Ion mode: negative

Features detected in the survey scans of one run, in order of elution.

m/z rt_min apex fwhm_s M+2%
170.832 7.63 3.6e1 7 -
127.871 7.64 2.9e1 10 -
117.928 7.64 1.8e1 7 -
134.985 7.65 6.1e0 4 -
195.809 7.66 2.3e1 4 -
100.930 7.66 1.2e1 8 -
122.893 7.67 7.1e0 3 -
141.866 7.69 1.3e1 5 -
197.808 7.70 3.2e1 22 -
177.844 7.70 6.1e0 5 -
123.902 7.70 6.1e0 6 -
270.867 7.70 6.1e0 3 -
160.842 7.70 3.7e1 4 -
127.867 7.70 2.7e1 10 -
102.949 7.70 2.5e1 28 -
197.811 7.71 3.2e1 7 -
168.835 7.71 2.2e1 6 -
114.935 7.71 1.2e1 5 -
103.918 7.72 1.3e1 10 -
118.938 7.72 6.1e0 6 -
160.846 7.74 2.8e1 4 -
115.919 7.74 2.8e1 8 -
100.937 7.74 1.3e1 4 -
137.006 7.75 3.5e1 4 -
174.876 7.75 1.0e1 2 -
174.830 7.76 1.5e1 7 -
112.980 7.76 6.1e0 4 -
161.866 7.77 1.4e1 3 -
134.893 7.77 1.2e1 8 -
170.835 7.78 3.1e1 4 -
160.843 7.80 3.2e1 4 -
170.830 7.81 3.3e1 4 -
100.923 7.81 8.4e0 4 -
150.913 7.81 6.8e0 7 -
173.868 7.82 1.1e1 3 -
123.896 7.82 8.1e0 3 -
207.837 7.82 8.1e0 5 -
114.932 7.83 7.4e0 5 -
174.874 7.83 7.1e0 4 -
127.870 7.84 2.5e1 8 -
115.923 7.84 2.1e1 5 -
118.990 7.84 8.9e0 4 -
252.828 7.84 6.1e0 4 -
172.830 7.86 3.0e1 14 -
531.278 7.86 7.6e0 4 -
117.931 7.86 1.4e1 4 -
168.837 7.87 2.6e1 7 -
195.808 7.87 1.9e1 4 -
183.014 7.87 1.3e1 9 -
129.873 7.88 8.1e0 4 -
174.822 7.89 1.0e1 5 -
138.869 7.89 6.1e0 10 -
151.876 7.90 6.1e0 6 -
125.874 7.91 4.8e1 29 -
141.871 7.91 1.4e1 5 -
135.906 7.91 7.1e0 5 -
178.869 7.91 6.1e0 4 -
145.927 7.92 1.2e1 11 -
160.842 7.92 2.9e1 9 -
126.883 7.93 6.1e0 11 -
103.918 7.94 1.6e1 6 -
173.829 7.94 6.1e0 4 -
123.902 7.95 1.0e1 5 -
134.984 7.95 9.6e0 5 -
117.928 7.96 1.9e1 4 -
129.877 7.96 6.1e0 4 -
146.938 7.97 1.3e1 3 -
170.833 7.97 3.5e1 11 -
197.806 7.97 2.3e1 4 -
172.827 7.99 2.5e1 4 -
164.836 7.99 9.9e0 4 -
206.970 7.99 9.1e0 6 -
118.995 7.99 7.1e0 3 -
100.937 8.00 8.1e0 3 -
134.875 8.01 1.1e1 3 -
634.028 8.01 6.3e0 5 -
162.984 8.03 8.1e0 8 -
475.113 8.04 6.1e0 4 -
117.928 8.05 2.1e1 16 -
563.109 8.05 1.9e1 5 -
207.837 8.05 1.1e1 2 -
118.992 8.05 8.1e0 5 -
178.974 8.06 7.1e0 12 -
141.868 8.07 1.4e1 8 -
169.880 8.07 6.1e0 5 -
190.925 8.07 6.1e0 4 -
172.829 8.08 2.6e1 5 -
168.835 8.08 2.5e1 3 -
218.865 8.08 8.8e0 5 -
101.931 8.08 7.1e0 4 -
262.868 8.08 7.1e0 6 -
123.903 8.09 6.7e0 5 -
127.871 8.10 3.0e1 13 -
197.805 8.10 2.3e1 4 -
159.870 8.10 1.3e1 5 -
143.860 8.12 9.4e0 3 -
102.950 8.13 2.8e1 8 -
171.873 8.13 8.0e0 5 -
145.931 8.14 1.1e1 4 -
199.850 8.14 8.6e0 6 -
197.809 8.15 2.9e1 4 -
114.929 8.16 1.1e1 3 -
195.814 8.17 2.7e1 8 -
115.920 8.19 3.3e1 8 -
160.843 8.19 3.2e1 23 -
127.868 8.19 2.5e1 8 -
174.824 8.19 1.4e1 4 -
182.859 8.20 8.1e0 5 -
162.839 8.21 3.1e1 8 -
112.984 8.22 7.1e0 3 -
168.838 8.23 2.8e1 13 -
164.835 8.23 1.4e1 6 -
103.917 8.24 1.7e1 5 -
183.018 8.24 1.3e1 11 -
339.207 8.24 6.1e0 3 -
145.928 8.26 1.3e1 6 -
157.862 8.26 8.1e0 3 -
137.008 8.28 3.4e1 21 -
115.920 8.28 2.3e1 6 -
199.803 8.29 1.3e1 4 -
101.939 8.29 9.1e0 5 -
197.806 8.30 3.0e1 5 -
136.913 8.31 6.6e0 5 -
141.868 8.32 8.1e0 4 -
100.932 8.33 1.4e1 8 -
170.834 8.34 3.7e1 6 -
102.948 8.34 2.5e1 17 -
115.917 8.34 2.1e1 5 -
118.931 8.35 9.1e0 3 -
128.928 8.35 7.1e0 3 -
134.876 8.35 1.9e1 3 -
103.918 8.35 1.3e1 11 -
112.981 8.35 7.1e0 3 -
174.873 8.36 9.1e0 4 -
129.869 8.37 7.1e0 4 -
122.893 8.38 7.6e0 7 -
218.868 8.39 9.1e0 3 -
263.857 8.39 6.1e0 5 -
183.014 8.40 1.5e1 7 -
114.929 8.41 7.6e0 5 -
206.972 8.42 8.1e0 5 -
160.843 8.43 3.4e1 10 -
151.877 8.43 1.2e1 4 -
174.877 8.43 9.1e0 5 -
138.878 8.43 8.1e0 3 -
172.831 8.45 3.5e1 19 -
136.873 8.46 9.5e0 7 -
170.836 8.48 3.9e1 9 -
168.837 8.48 3.1e1 15 -
122.892 8.48 7.1e0 5 -
145.932 8.49 1.7e1 7 -
146.935 8.50 1.3e1 9 -
164.838 8.50 1.1e1 5 -
387.787 8.50 6.1e0 2 -
112.986 8.52 6.1e0 9 -
114.940 8.52 1.2e1 5 -
339.202 8.52 6.1e0 4 -
183.017 8.53 1.5e1 4 -
164.834 8.53 1.4e1 5 -
177.843 8.53 7.1e0 4 -
170.832 8.56 4.4e1 6 -
173.874 8.56 1.7e1 5 -
217.864 8.57 6.1e0 4 -
102.946 8.58 2.2e1 7 -
103.921 8.59 1.7e1 9 -
173.868 8.59 1.6e1 4 -
199.809 8.60 1.5e1 3 -
143.866 8.60 1.0e1 5 -
135.901 8.60 7.1e0 5 -
117.929 8.61 2.1e1 6 -
114.929 8.61 8.1e0 3 -
162.842 8.62 3.2e1 9 -
165.857 8.63 1.5e1 3 -
134.986 8.63 9.1e0 4 -
157.866 8.63 6.1e0 7 -
197.807 8.64 4.0e1 13 -
170.835 8.64 3.4e1 7 -
195.808 8.64 2.5e1 6 -
134.872 8.65 1.0e1 4 -
129.864 8.65 9.1e0 7 -
100.928 8.66 2.1e1 5 -
103.918 8.68 1.3e1 8 -
161.870 8.68 1.2e1 6 -
101.937 8.68 1.1e1 4 -
163.866 8.68 9.1e0 5 -
199.802 8.68 1.7e1 10 -
164.834 8.68 1.1e1 4 -
160.842 8.70 3.9e1 9 -
137.007 8.72 4.2e1 33 -
117.929 8.72 1.4e1 10 -
145.926 8.72 1.1e1 4 -
207.832 8.72 6.1e0 5 -
127.872 8.73 2.4e1 3 -
151.882 8.73 6.1e0 4 -
352.849 8.73 6.1e0 2 -
197.807 8.74 3.4e1 4 -
115.919 8.74 3.3e1 19 -
159.870 8.75 1.1e1 7 -
100.933 8.75 1.1e1 4 -
174.831 8.76 1.6e1 4 -
137.010 8.77 4.1e1 14 -
141.865 8.79 9.0e0 2 -
100.927 8.79 1.3e1 3 -
216.841 8.79 6.1e0 5 -
135.898 8.80 9.1e0 3 -
122.891 8.81 6.7e0 7 -
195.811 8.82 3.7e1 17 -
162.841 8.82 3.3e1 18 -
197.811 8.83 3.6e1 7 -
205.840 8.83 1.0e1 4 -
153.869 8.83 6.1e0 5 -
172.834 8.84 3.9e1 15 -
127.872 8.84 3.5e1 40 -
117.924 8.84 1.9e1 8 -
115.922 8.85 2.4e1 9 -
146.940 8.85 1.3e1 7 -
174.873 8.85 7.5e0 5 -
125.874 8.86 5.2e1 51 -
129.865 8.86 7.9e0 4 -
122.901 8.86 6.1e0 4 -
127.869 8.87 2.4e1 4 -
176.827 8.87 9.1e0 5 -
145.936 8.88 1.1e1 5 -
100.929 8.89 1.6e1 5 -
164.834 8.90 1.1e1 5 -
182.861 8.90 7.1e0 4 -
520.068 8.95 3.0e1 6 -
647.010 8.95 2.1e1 3 -
141.871 8.96 1.0e1 11 -
100.933 8.96 1.5e1 4 -
103.921 8.96 1.2e1 7 -
339.182 8.96 8.1e0 4 -
114.934 8.96 7.4e0 3 -
161.869 8.97 1.3e1 8 -
162.838 8.98 3.0e1 4 -
117.929 8.99 2.0e1 13 -
184.862 9.00 8.1e0 4 -
138.868 9.00 7.6e0 4 -
145.930 9.01 1.6e1 15 -
180.867 9.01 1.2e1 5 -
136.872 9.03 1.1e1 7 -
122.894 9.03 8.1e0 6 -
123.900 9.03 8.1e0 6 -
102.947 9.04 2.3e1 15 -
520.060 9.05 2.4e1 7 -
112.990 9.05 8.1e0 4 -
127.868 9.06 2.1e1 9 -
163.849 9.06 1.2e1 6 -
531.088 9.07 4.6e1 13 -
172.832 9.07 4.2e1 4 -
168.840 9.07 3.0e1 8 -
293.178 9.08 1.3e1 6 -
501.108 9.08 9.6e0 5 -
134.894 9.09 1.6e1 6 -
162.838 9.10 3.2e1 6 -
174.828 9.12 2.2e1 14 -
339.201 9.12 1.1e1 3 -
118.990 9.12 8.1e0 4 -
118.925 9.12 6.4e0 6 -
199.803 9.12 1.6e1 6 -
162.979 9.12 9.1e0 6 -
168.837 9.13 3.4e1 22 -
206.972 9.13 1.0e1 3 -
173.869 9.14 1.3e1 13 -
314.728 9.16 6.2e0 4 -
197.809 9.17 4.6e1 6 -
102.950 9.18 2.7e1 3 -
103.923 9.18 1.6e1 4 -
146.937 9.19 1.5e1 16 -
161.855 9.19 1.5e1 6 -
208.832 9.19 1.0e1 4 -
162.841 9.21 3.8e1 5 -
141.873 9.21 1.4e1 10 -
368.979 9.21 1.0e1 5 -
177.846 9.21 7.1e0 5 -
236.104 9.23 1.8e1 4 -
137.008 9.24 3.5e1 23 -
531.098 9.24 2.3e1 8 -
134.987 9.24 9.1e0 4 -
195.812 9.25 3.5e1 3 -
183.015 9.25 1.6e1 22 -
164.836 9.26 1.3e1 7 -
221.156 9.26 1.3e1 6 -
136.868 9.26 1.3e1 5 -
118.931 9.26 7.1e0 4 -
114.949 9.26 6.1e0 5 -
135.900 9.27 1.2e1 5 -
190.924 9.27 8.1e0 3 -
556.001 9.27 6.1e0 3 -
102.946 9.29 2.3e1 5 -
236.107 9.32 1.5e1 6 -
153.875 9.33 8.5e0 4 -
199.858 9.34 1.1e1 4 -
316.715 9.34 8.1e0 6 -
117.928 9.35 2.4e1 11 -
114.933 9.35 1.2e1 4 -
176.833 9.36 9.1e0 4 -
103.918 9.37 1.3e1 7 -
183.013 9.38 1.1e1 4 -
100.930 9.39 1.9e1 13 -
102.949 9.40 2.1e1 9 -
118.921 9.40 6.1e0 5 -
164.841 9.41 1.3e1 6 -
199.809 9.42 2.9e1 5 -
134.895 9.42 2.4e1 4 -
180.861 9.44 7.1e0 4 -
168.839 9.45 3.6e1 3 -
138.873 9.45 1.2e1 5 -
122.894 9.45 1.1e1 4 -
162.982 9.45 9.1e0 10 -
136.875 9.45 1.7e1 6 -
134.988 9.45 1.0e1 5 -
221.155 9.45 9.1e0 6 -
159.875 9.45 8.5e0 4 -
170.832 9.46 5.0e1 23 -
172.831 9.46 5.0e1 18 -
168.990 9.47 1.1e1 5 -
218.874 9.47 7.1e0 4 -
160.843 9.50 4.9e1 21 -
103.918 9.50 1.7e1 4 -
118.927 9.50 8.5e0 4 -
168.836 9.50 3.8e1 8 -
173.880 9.50 1.0e1 3 -
180.863 9.51 9.1e0 4 -
127.870 9.53 2.5e1 4 -
165.862 9.53 7.1e0 5 -
199.804 9.54 2.7e1 9 -
316.733 9.55 9.1e0 3 -
125.873 9.56 5.2e1 46 -
162.840 9.56 5.1e1 17 -
368.980 9.56 4.3e1 10 -
136.874 9.57 1.7e1 4 -
118.922 9.57 6.7e0 5 -
164.834 9.58 1.5e1 5 -
197.809 9.60 5.5e1 23 -
168.988 9.60 1.4e1 2 -
151.878 9.61 9.1e0 13 -
395.251 9.61 8.1e0 12 -
118.991 9.61 7.7e0 4 -
137.007 9.61 3.6e1 7 -
173.873 9.62 1.2e1 5 -
162.978 9.63 1.0e1 2 -
160.840 9.64 5.9e1 2 -
172.835 9.64 4.5e1 4 -
143.868 9.64 1.3e1 9 -
129.868 9.64 6.8e0 3 -
170.835 9.65 5.2e1 14 -
199.803 9.65 3.6e1 5 -
159.868 9.65 1.2e1 10 -
174.831 9.66 2.1e1 5 -
168.984 9.66 9.6e0 6 -
182.862 9.66 7.1e0 6 -
405.276 9.67 1.4e1 4 -
101.936 9.67 7.1e0 5 -
141.869 9.68 2.1e1 8 -
112.984 9.69 8.1e0 10 -
100.933 9.71 2.2e1 8 -
122.894 9.71 9.8e0 10 -
162.983 9.71 6.1e0 4 -
262.858 9.72 1.0e1 6 -
195.812 9.72 5.2e1 25 -
103.922 9.72 1.0e1 5 -
135.896 9.72 7.7e0 2 -
128.877 9.72 6.1e0 8 -
316.724 9.73 1.1e1 4 -
183.017 9.74 1.4e1 4 -
118.994 9.74 1.1e1 2 -
145.930 9.74 1.1e1 6 -
136.870 9.76 1.4e1 7 -
137.010 9.78 3.4e1 12 -
134.874 9.78 1.2e1 5 -
136.901 9.78 1.1e1 4 -
218.982 9.78 6.1e0 4 -
160.843 9.79 5.4e1 13 -
157.866 9.79 7.1e0 12 -
101.938 9.80 9.1e0 5 -
117.928 9.81 1.6e1 2 -
100.927 9.81 1.4e1 5 -
135.905 9.81 6.1e0 4 -
153.873 9.82 1.0e1 4 -
170.837 9.83 4.7e1 4 -
141.867 9.83 1.4e1 7 -
151.879 9.83 8.8e0 4 -
126.878 9.84 6.3e0 4 -
141.872 9.86 1.6e1 8 -
199.804 9.87 3.4e1 11 -
157.860 9.87 6.9e0 5 -
117.930 9.88 2.1e1 4 -
314.732 9.89 8.4e0 3 -
103.922 9.89 8.4e0 7 -
101.950 9.91 1.0e1 5 -
143.860 9.91 7.1e0 2 -
125.870 9.92 3.4e1 4 -
118.994 9.92 8.1e0 4 -
151.882 9.92 7.1e0 4 -
145.930 9.94 1.1e1 9 -
162.972 9.94 6.1e0 3 -
127.870 9.95 3.7e1 18 -
115.918 9.95 3.4e1 9 -
102.951 9.95 1.8e1 5 -
